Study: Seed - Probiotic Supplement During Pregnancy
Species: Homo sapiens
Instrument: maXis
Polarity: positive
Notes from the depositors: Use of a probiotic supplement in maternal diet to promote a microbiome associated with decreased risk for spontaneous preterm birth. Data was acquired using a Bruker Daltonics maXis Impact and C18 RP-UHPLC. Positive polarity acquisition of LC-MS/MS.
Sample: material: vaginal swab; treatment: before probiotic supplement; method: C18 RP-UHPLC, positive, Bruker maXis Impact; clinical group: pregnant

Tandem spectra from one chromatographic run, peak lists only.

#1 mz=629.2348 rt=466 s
[243.0998,37] [261.1091,350] [338.1063,40] [409.1227,296] [410.1262,58] [507.1993,139] [626.0012,58] [626.3469,72] [627.4326,53] [629.2357,999]

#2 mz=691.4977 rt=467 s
[689.4600,62] [691.4947,999]

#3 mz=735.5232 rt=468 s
[735.5233,999]

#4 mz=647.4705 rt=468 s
[262.9203,32] [644.4097,28] [645.4152,30] [645.4513,32] [647.4681,999]

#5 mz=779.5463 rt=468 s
[777.4904,39] [779.5526,999]

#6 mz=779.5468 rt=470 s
[776.5047,44] [777.5401,44] [779.5494,999]

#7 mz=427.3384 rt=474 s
[151.0729,55] [179.0696,125] [197.0801,93] [207.0638,55] [225.0758,139] [427.3401,999]

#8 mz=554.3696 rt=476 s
[517.3213,65] [551.3928,38] [551.6304,49] [554.3702,999]

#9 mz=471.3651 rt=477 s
[204.9362,21] [471.3645,999]

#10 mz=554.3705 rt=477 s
[551.3751,38] [551.6290,97] [554.3733,999]

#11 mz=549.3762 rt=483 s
[547.3583,44] [549.3765,999]

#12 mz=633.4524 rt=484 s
[519.2634,63] [631.4312,103] [633.4568,999]

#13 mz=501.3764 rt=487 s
[442.2150,49] [498.2851,77] [499.2820,35] [499.3630,56] [501.3774,999]

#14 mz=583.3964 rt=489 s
[581.2963,50] [583.3914,999]

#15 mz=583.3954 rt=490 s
[582.3127,29] [583.3923,999] [583.8951,747]

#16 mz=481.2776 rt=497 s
[425.2125,118] [426.2152,69] [481.2773,999]

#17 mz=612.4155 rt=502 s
[283.2642,149] [609.3434,113] [609.4098,38] [609.8474,39] [610.3478,108] [612.4149,999]

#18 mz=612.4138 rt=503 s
[179.0696,29] [283.2630,150] [317.1768,40] [609.3434,115] [610.3431,56] [612.4147,999]

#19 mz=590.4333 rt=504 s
[123.1157,48] [133.0832,51] [379.2153,50] [587.4136,999] [588.4141,528]

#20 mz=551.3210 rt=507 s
[295.1927,31] [313.2032,38] [421.1864,19] [449.2505,147] [450.2551,23] [451.2650,67] [452.2704,15] [477.2459,96] [478.2509,44] [493.2330,15] [495.2603,50] [496.2678,15] [549.3060,70] [551.3207,999]

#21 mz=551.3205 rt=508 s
[280.8918,13] [449.2515,144] [450.2538,41] [451.2704,66] [477.2427,138] [478.2487,45] [493.2356,14] [495.2548,40] [496.2557,16] [549.3035,49] [549.3896,16] [551.3197,999]

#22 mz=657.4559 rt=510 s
[657.4568,999]

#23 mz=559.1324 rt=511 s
[559.1297,999] [559.4229,67]

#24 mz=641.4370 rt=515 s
[283.2599,58] [284.2654,96] [311.2931,93] [638.6027,45] [641.4374,999]

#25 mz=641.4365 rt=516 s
[283.2621,22] [311.2956,29] [638.6025,22] [639.4089,22] [641.4371,999]

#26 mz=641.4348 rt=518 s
[216.9189,17] [283.2661,31] [305.1631,14] [311.2949,26] [641.4366,999]

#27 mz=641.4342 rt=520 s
[283.2614,17] [311.2954,32] [641.4366,999]

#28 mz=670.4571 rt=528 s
[283.2613,27] [670.4570,999]

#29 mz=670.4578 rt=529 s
[667.4304,19] [670.4587,999]

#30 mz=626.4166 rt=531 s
[184.8917,15] [269.9320,15] [287.9519,12] [289.9459,14] [331.9586,14] [351.9580,13] [353.9637,20] [393.9599,14] [394.9713,16] [414.9926,14] [415.9780,17] [458.9911,12] [476.0258,16] [477.0013,26] [477.9948,16] [478.9958,35] [540.0174,28] [541.0094,113] [542.0159,18] [559.0216,34] [622.0349,33] [623.0338,999] [623.3827,14] [623.4839,16] [623.9211,14] [624.0346,244] [626.4095,162]

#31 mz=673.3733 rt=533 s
[184.8895,12] [407.2052,29] [617.3148,11] [669.9397,11] [670.3665,12] [670.4568,999] [670.9583,678] [671.2842,12] [671.4604,342] [673.3723,52]

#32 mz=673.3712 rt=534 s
[407.2032,70] [669.9512,87] [670.4568,999] [670.9607,599] [671.4625,292] [673.3694,125]

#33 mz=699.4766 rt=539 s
[699.4791,999]

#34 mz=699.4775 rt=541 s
[699.3697,18] [699.4149,32] [699.4773,999]

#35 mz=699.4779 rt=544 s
[698.4645,19] [698.9772,14] [699.4775,999] [699.8477,8]

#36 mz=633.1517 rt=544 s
[223.0624,12] [225.0430,9] [299.0563,7] [301.0603,8] [302.0648,7] [355.0734,13] [357.0658,31] [371.1017,7] [633.1520,999]

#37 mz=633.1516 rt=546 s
[223.0611,33] [268.9984,20] [283.0451,16] [358.0657,16] [631.4582,27] [633.1528,999]

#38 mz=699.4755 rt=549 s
[184.8864,60] [699.4796,999]

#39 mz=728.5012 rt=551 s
[724.9702,253] [725.4658,172] [725.9713,122] [726.4617,56] [728.4990,999]

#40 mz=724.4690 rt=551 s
[593.3295,67] [724.4695,999]

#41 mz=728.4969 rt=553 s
[702.4531,14] [724.9730,37] [725.4734,13] [728.5016,999]

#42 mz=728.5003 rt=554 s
[184.8871,8] [563.3793,8] [725.9848,7] [728.5001,999]

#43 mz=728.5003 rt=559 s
[184.8867,10] [284.8069,10] [728.5003,999]

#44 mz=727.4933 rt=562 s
[337.1091,90] [727.4883,999]

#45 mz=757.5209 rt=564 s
[184.0723,56] [757.5198,999]

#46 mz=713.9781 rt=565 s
[690.4920,80] [690.9725,49] [713.9780,999]

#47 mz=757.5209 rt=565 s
[184.0709,9] [284.8136,10] [389.2515,12] [757.5197,999]

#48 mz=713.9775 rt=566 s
[284.8090,55] [690.9679,103] [712.4578,90] [713.9774,999]

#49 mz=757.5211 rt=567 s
[389.2513,5] [757.5209,999]

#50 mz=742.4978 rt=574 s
[87.0442,47] [115.0755,48] [184.0711,93] [184.8866,80] [720.0021,75] [742.4971,999]

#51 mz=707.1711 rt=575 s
[73.0461,7] [117.9607,6] [149.0442,8] [167.0480,5] [223.0635,15] [225.0652,6] [267.9995,10] [268.9918,6] [281.0545,9] [283.0466,5] [284.8159,9] [299.0600,9] [302.0594,6] [341.0186,6] [343.0201,11] [355.0701,28] [356.0764,6] [357.0673,13] [360.0298,5] [371.1047,6] [372.1064,8] [707.1702,999]
